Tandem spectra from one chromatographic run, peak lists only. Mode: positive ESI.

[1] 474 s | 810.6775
>70%: 792.6704
30-70%: 184.0732 / 630.6182 / 751.5813
10-30%: 264.2687 / 612.6092 / 627.5891
<10%: 648.6300 / 627.5343 / 600.6075 / 282.2800

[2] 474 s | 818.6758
>70%: 760.5778 / 184.0737
30-70%: 801.6801
10-30%: 813.6929 / 185.0754
<10%: 186.0761 / 776.5880 / 100.1132 / 385.2747 / 656.6440 / 633.5939 / 764.5891 / 816.1151 / 812.5941 / 652.6003 / 434.3419 / 677.5835 / 635.5891

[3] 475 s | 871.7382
>70%: 813.6840
10-30%: 871.7272 / 184.0731
<10%: 784.5842 / 811.6711 / 812.5578

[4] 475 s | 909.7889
>70%: 851.6689
10-30%: 792.6711 / 630.6147
<10%: 184.0723 / 810.6762 / 850.6738 / 810.6120 / 824.6649 / 612.6031 / 765.5912 / 264.2670 / 648.6287 / 849.6708

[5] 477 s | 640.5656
>70%: 640.5735
30-70%: 605.5424 / 340.2938
10-30%: 341.2962 / 339.2894 / 100.1133
<10%: 623.5493 / 604.5289 / 577.5706 / 83.0875 / 553.5757 / 266.2553 / 638.5281 / 313.2741 / 622.6031 / 577.5873 / 237.2401 / 603.5226

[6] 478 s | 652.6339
>70%: 652.6310
10-30%: 355.2876 / 59.0627 / 634.6184 / 407.3227
<10%: 435.3428 / 553.5673 / 519.4304 / 337.2745 / 547.4777 / 355.3249 / 575.5108 / 617.5431 / 379.2870 / 265.2520 / 435.3571 / 650.5490 / 603.5278

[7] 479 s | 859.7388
>70%: 801.6846
30-70%: 859.7304
10-30%: 184.0736
<10%: 760.5888

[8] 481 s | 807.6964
>70%: 748.6172
30-70%: 624.6325
10-30%: 184.0730 / 748.5525 / 801.6943
<10%: 666.5927 / 624.5637 / 421.3281 / 388.2929 / 624.4977 / 624.5216 / 772.6411 / 696.3082 / 618.6093 / 805.1010 / 594.6296 / 748.5142 / 387.2870

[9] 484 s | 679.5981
>70%: 679.5975
30-70%: 59.0633
10-30%: 580.5979
<10%: 603.5893 / 579.5931 / 602.5928 / 380.2912 / 382.3057 / 262.2550 / 369.3581 / 602.5181 / 578.6066 / 381.2916 / 621.5988 / 384.3265 / 677.4911 / 574.4951 / 379.2941

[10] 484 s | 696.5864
>70%: 581.5425
30-70%: 597.6013
10-30%: 369.3532 / 579.5881
<10%: 579.5438 / 578.5834 / 580.5364 / 596.6036 / 100.1121 / 284.2952 / 367.3398 / 660.6381 / 678.6506 / 287.2665 / 679.5168 / 293.2053 / 661.5630 / 328.2461

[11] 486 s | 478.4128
>70%: 88.1133
10-30%: 88.0772
<10%: 427.8270 / 100.1142 / 427.3302 / 391.2850 / 379.2804 / 377.2141 / 149.0238

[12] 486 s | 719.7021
>70%: 602.5837
10-30%: 620.5959 / 719.7043 / 262.2523
<10%: 584.5768 / 659.4884 / 351.2152 / 369.3511 / 236.2358 / 250.2513 / 280.2622 / 429.3706 / 321.2098 / 628.6142 / 572.5847 / 100.1140 / 59.0629

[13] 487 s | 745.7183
>70%: 628.6027
30-70%: 646.6106
10-30%: 745.7141
<10%: 264.2687 / 610.5935 / 262.2540 / 598.5936 / 184.0730 / 280.2639 / 282.2782

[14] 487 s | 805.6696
>70%: 184.0734
10-30%: 185.0759 / 186.0789 / 746.4909
<10%: 59.0631 / 622.4786 / 746.4559 / 622.5040

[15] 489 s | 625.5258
>70%: 625.5275
10-30%: 59.0639 / 607.5954
<10%: 607.6224 / 607.6118 / 432.3827 / 189.1606

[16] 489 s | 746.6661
>70%: 629.6053 / 746.6709
30-70%: 647.6165
10-30%: 184.0731 / 100.1122 / 628.6027 / 262.2544
<10%: 611.6023 / 282.2775 / 646.6205 / 263.2572 / 605.5607 / 264.2665 / 610.6010 / 306.2779 / 605.5289 / 599.5948 / 605.5886

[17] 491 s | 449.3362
>70%: 449.3419
30-70%: 59.0635 / 419.3348
10-30%: 410.3346 / 350.3493
<10%: 366.1879 / 428.3332 / 428.8279 / 348.1775 / 100.1152 / 81.0704

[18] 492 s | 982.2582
>70%: 982.2568
10-30%: 371.1007 / 355.0681 / 445.1213
<10%: 429.0913 / 341.0203 / 281.0508 / 519.1396 / 503.1120 / 297.0839 / 266.9995 / 223.0629 / 415.0397 / 595.1364

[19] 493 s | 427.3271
>70%: 427.3269
10-30%: 418.3225 / 162.9458
<10%: 264.2694 / 222.0209 / 100.1143 / 118.9193 / 101.1179 / 308.2148 / 295.2046 / 376.4022 / 406.3363 / 185.1208 / 328.1790 / 368.3866 / 124.9978 / 86.0978 / 184.0701

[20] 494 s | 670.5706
>70%: 670.5745
10-30%: 100.1130
<10%: 167.0843 / 652.6182 / 242.1527 / 165.0977 / 652.6566 / 634.6029 / 59.0621 / 83.0879 / 668.4538

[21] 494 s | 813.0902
>70%: 184.0728
30-70%: 794.6871 / 632.6354
10-30%: 809.6485 / 794.7073 / 810.6621 / 264.2683 / 795.7003 / 614.6383 / 787.6031 / 278.2826
<10%: 810.5773 / 810.0614 / 788.6017 / 809.6296 / 794.7213 / 185.0790 / 86.0988

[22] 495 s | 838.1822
>70%: 778.6097
30-70%: 654.6143 / 779.6131
10-30%: 838.1822 / 655.6209
<10%: 632.6351 / 835.5177

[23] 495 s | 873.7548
>70%: 815.7001
10-30%: 873.7485 / 184.0726

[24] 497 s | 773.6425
>70%: 773.6476
30-70%: 632.6322
10-30%: 614.6224
<10%: 184.0726 / 755.6392 / 264.2682 / 712.6002 / 392.3886

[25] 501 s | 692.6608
>70%: 692.6611
10-30%: 369.3477 / 593.6013
<10%: 307.1930 / 100.1139 / 59.0625 / 674.6449 / 675.5543 / 280.2686 / 634.6054 / 593.5605 / 577.5070 / 454.4278 / 675.5228 / 657.5959 / 675.5952 / 648.6194 / 310.3136

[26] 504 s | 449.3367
>70%: 449.3335
30-70%: 59.0624
10-30%: 350.3366 / 428.8234
<10%: 419.8282 / 366.1823 / 100.1110 / 419.3389 / 212.1268 / 127.0911 / 428.8409 / 350.3240 / 222.0203 / 84.0789 / 419.3179 / 101.1131

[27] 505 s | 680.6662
>70%: 680.6671
10-30%: 59.0632 / 663.4557
<10%: 383.3159 / 581.6075 / 381.3003 / 463.3783 / 604.6041 / 607.3884 / 519.4430 / 547.4731 / 369.3503 / 435.3463 / 409.3375 / 264.2692 / 551.3380 / 491.4052 / 495.2644

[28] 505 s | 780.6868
>70%: 780.6855
10-30%: 100.1131
<10%: 720.5809 / 721.4722 / 597.4868 / 369.3540 / 83.0868 / 745.6077

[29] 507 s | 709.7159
>70%: 709.7118 / 604.6033
10-30%: 622.6138 / 88.1128 / 236.2369
<10%: 586.5929 / 610.6135 / 264.2689 / 664.4495 / 650.5052 / 574.6002 / 592.6124 / 250.2471 / 224.2362 / 254.2499

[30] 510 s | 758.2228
>70%: 758.2196
10-30%: 281.0511 / 503.1069 / 429.0883 / 341.0173
<10%: 415.0360 / 355.0696 / 221.0835 / 147.0654 / 207.0321 / 326.9646 / 295.1032 / 266.9973 / 741.1978 / 475.0037 / 400.9801 / 755.7889 / 369.1219

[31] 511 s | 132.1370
>70%: 132.1385 / 86.0982
10-30%: 58.0688
<10%: 114.1308 / 74.0616 / 115.0885 / 115.1391 / 72.0834 / 62.9265 / 90.0929 / 100.1116 / 86.0613 / 100.1230

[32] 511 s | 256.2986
>70%: 256.3009
10-30%: 239.1469 / 163.0770 / 127.0862 / 214.1553
<10%: 154.9775 / 84.0844 / 113.9549 / 105.0339 / 100.1165 / 89.0615 / 155.0789 / 85.0403 / 214.1249 / 127.0468 / 131.9622 / 60.0864 / 196.1469

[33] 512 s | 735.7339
>70%: 735.7307 / 618.6190 / 630.6191
30-70%: 636.6294 / 648.6252
10-30%: 88.1133 / 278.2847 / 262.2530 / 600.6075
<10%: 612.6108 / 280.2634 / 296.2953 / 264.2679 / 588.6070 / 266.2852 / 282.2796 / 250.2510 / 644.6318

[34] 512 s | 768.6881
>70%: 310.3092 / 627.5405 / 184.0730
30-70%: 361.2762 / 669.6628 / 579.5424 / 88.1140 / 369.3455
10-30%: 88.0769 / 708.5585 / 651.6470 / 389.3077 / 341.3092 / 495.3914 / 282.2758 / 706.5742
<10%: 750.6752 / 750.5573

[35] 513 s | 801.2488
>70%: 801.2443
30-70%: 184.0736
<10%: 100.1123 / 59.0625 / 185.0760

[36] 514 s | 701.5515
>70%: 701.5470
10-30%: 369.3523 / 333.2031
<10%: 581.5416 / 184.0744 / 371.1251 / 259.2350 / 287.2715 / 315.1967 / 370.3625 / 161.1335 / 297.1864 / 257.2289 / 699.2935 / 386.3476 / 243.2228 / 219.2091 / 175.1493

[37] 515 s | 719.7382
>70%: 719.7321
30-70%: 632.6318
10-30%: 370.3569 / 702.5641 / 88.1125 / 369.3477 / 632.6596
<10%: 282.2791 / 614.6164 / 184.0701 / 618.6084 / 334.2124 / 620.6301 / 333.2130 / 266.2810 / 339.2851 / 333.1985 / 659.6032

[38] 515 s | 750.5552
>70%: 750.5510 / 651.6450
30-70%: 633.6378
10-30%: 650.6473 / 310.3105
<10%: 88.1132 / 632.6393 / 369.3549 / 632.6174 / 645.6472 / 649.5826 / 100.1118 / 663.4562 / 615.6588 / 706.6186 / 382.2105 / 284.3021 / 645.6293

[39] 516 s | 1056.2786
>70%: 1056.2775
10-30%: 371.1031 / 355.0709
<10%: 445.1223 / 429.0869 / 341.0215 / 281.0515 / 519.1404 / 297.0792 / 503.0980 / 267.0017 / 519.1259 / 415.0368 / 223.0653

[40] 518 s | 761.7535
>70%: 644.6346
30-70%: 662.6451
10-30%: 761.7517 / 184.0728 / 264.2680
<10%: 626.6180 / 278.2863 / 185.0773 / 744.5578 / 614.6229 / 282.2773 / 59.0628 / 703.5630 / 337.2723 / 660.6167 / 310.3114

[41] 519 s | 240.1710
>70%: 127.0866
30-70%: 85.0413
10-30%: 198.1224 / 171.0770 / 198.0864 / 149.0243
<10%: 223.1132 / 124.0796 / 157.9700 / 158.0111 / 180.1115 / 84.0849 / 180.9807 / 198.1417 / 163.0381 / 153.0812 / 197.0897 / 177.0504

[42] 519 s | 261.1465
>70%: 98.9756
30-70%: 99.9781
10-30%: 140.0034 / 160.0370 / 159.0314 / 158.9963 / 201.0648 / 159.9945
<10%: 141.0076 / 160.0049 / 201.0475 / 177.0729 / 201.1205 / 140.9971 / 219.1277 / 219.0671 / 140.9689 / 54.9856

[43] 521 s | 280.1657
>70%: 98.9768 / 149.0251 / 150.0264 / 202.0495
30-70%: 159.0307 / 158.9957 / 238.1505 / 160.0367 / 99.9807 / 160.0006 / 201.0447
10-30%: 137.0305 / 220.0940 / 196.1207 / 153.0680 / 237.1663 / 179.0822 / 219.0527

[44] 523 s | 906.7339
>70%: 906.7374
10-30%: 615.4969 / 871.7396
<10%: 589.4809 / 184.0732 / 747.6148 / 577.5208 / 491.3724 / 853.7305 / 277.2159 / 587.5015 / 771.6595

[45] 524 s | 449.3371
>70%: 449.3343
30-70%: 59.0637
10-30%: 350.3368
<10%: 100.1140

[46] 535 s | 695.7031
>70%: 580.5374
10-30%: 632.6376
<10%: 608.6367 / 660.5970 / 264.2665 / 650.6364 / 650.6634 / 678.5334 / 695.7045 / 678.5780 / 408.2562 / 579.5413 / 88.1149 / 614.6293 / 590.6200 / 396.3587

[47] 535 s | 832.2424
>70%: 832.2393
30-70%: 355.0704
10-30%: 281.0517
<10%: 221.0846 / 503.1079 / 429.0898 / 341.0187 / 415.0374 / 577.1276 / 266.9991 / 815.2122 / 207.0323 / 400.9846 / 295.1038 / 147.0655 / 489.0553 / 326.9666 / 369.1230

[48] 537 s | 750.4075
>70%: 709.3800
10-30%: 750.4086
<10%: 88.1144

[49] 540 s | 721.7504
>70%: 622.6490
30-70%: 721.7504
10-30%: 634.6475 / 604.6355 / 88.1132 / 370.3551
<10%: 282.3175 / 369.3543 / 580.5363 / 616.6390 / 397.2728 / 59.0624 / 268.3001 / 266.2803 / 340.3598 / 686.6104 / 300.3277 / 686.6375

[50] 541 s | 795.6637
>70%: 696.6837
30-70%: 678.6748
10-30%: 132.1402 / 184.0729
<10%: 311.3134 / 700.2897 / 388.2903 / 310.3225 / 736.5408 / 736.5741 / 185.0742 / 735.5573 / 700.2599 / 689.5854 / 129.1037 / 735.6760 / 701.5958 / 691.6199

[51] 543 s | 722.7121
>70%: 722.7142
10-30%: 623.6531
<10%: 59.0629 / 425.3634 / 575.5024 / 449.3627 / 605.6415 / 622.6516 / 646.6486 / 607.5669 / 463.3771 / 561.4878 / 369.3538 / 423.3485 / 704.6942 / 268.3006 / 451.3757 / 477.3955

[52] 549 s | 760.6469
>70%: 760.6469
30-70%: 184.0730
<10%: 100.1125 / 439.3790 / 575.5032 / 487.3793 / 743.6172 / 369.3514 / 601.5192 / 463.3775 / 549.4887 / 573.4876 / 543.4394 / 461.3611 / 493.4254 / 599.5038 / 185.0754 / 293.2097

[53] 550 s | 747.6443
>70%: 747.6332
10-30%: 524.4768 / 88.0775
<10%: 474.3651 / 523.4724 / 502.4022 / 681.6343 / 648.6646 / 687.6370 / 88.1137 / 89.0809 / 473.3617 / 501.3914 / 59.0622 / 184.0727 / 161.1312 / 679.6124 / 703.6078

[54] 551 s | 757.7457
>70%: 757.7432 / 100.1133
<10%: 83.0872 / 697.5904 / 55.0574 / 337.2426 / 755.3182 / 338.2453 / 755.3564

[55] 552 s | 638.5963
>70%: 620.6542
30-70%: 268.2979
10-30%: 621.6149 / 603.6032 / 621.5332 / 603.5302 / 269.3058 / 339.2943 / 382.3243 / 621.6510 / 620.6810 / 100.1141
<10%: 369.3855 / 368.3916 / 620.6250 / 263.2668 / 603.6627 / 369.3458

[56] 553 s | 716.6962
>70%: 716.6913
10-30%: 59.0631
<10%: 165.0919 / 698.6833 / 601.5183 / 575.4865 / 265.1891 / 337.2755 / 698.5626

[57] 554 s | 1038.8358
>70%: 429.3717
30-70%: 445.3661
<10%: 446.3756 / 985.7658 / 985.7379 / 1003.7621 / 430.3718 / 184.0724 / 289.2907 / 165.0910 / 100.1158 / 985.8032 / 430.3877 / 307.2968 / 594.3292 / 545.4825 / 417.3728 / 139.0724

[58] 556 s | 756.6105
>70%: 696.5978 / 184.0732 / 337.2428
30-70%: 696.5691
10-30%: 100.1124 / 264.2704 / 697.4697 / 369.3520 / 500.4878
<10%: 641.5679 / 615.5746 / 262.2526 / 502.5070 / 739.5556 / 579.5315 / 360.3541 / 83.0883 / 739.5921

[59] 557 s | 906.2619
>70%: 906.2581
10-30%: 429.0890 / 355.0703
<10%: 341.0182 / 281.0509 / 221.0844 / 503.1065 / 295.1034 / 415.0375 / 889.2338 / 207.0322 / 266.9990 / 400.9862 / 147.0652 / 651.1412 / 577.1266 / 489.0549 / 369.1219

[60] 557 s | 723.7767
>70%: 723.7666 / 636.6666
10-30%: 88.1129 / 618.6527 / 688.6357
<10%: 268.2998 / 660.6647 / 59.0629 / 608.5583 / 368.3881 / 663.4605 / 370.3610 / 339.2942 / 678.6888 / 340.2953 / 674.6505 / 663.5678 / 423.3846

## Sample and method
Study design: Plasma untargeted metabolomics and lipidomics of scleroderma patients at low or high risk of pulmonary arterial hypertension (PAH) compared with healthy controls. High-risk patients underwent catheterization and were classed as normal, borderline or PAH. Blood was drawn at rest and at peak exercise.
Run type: pooled QC
Method: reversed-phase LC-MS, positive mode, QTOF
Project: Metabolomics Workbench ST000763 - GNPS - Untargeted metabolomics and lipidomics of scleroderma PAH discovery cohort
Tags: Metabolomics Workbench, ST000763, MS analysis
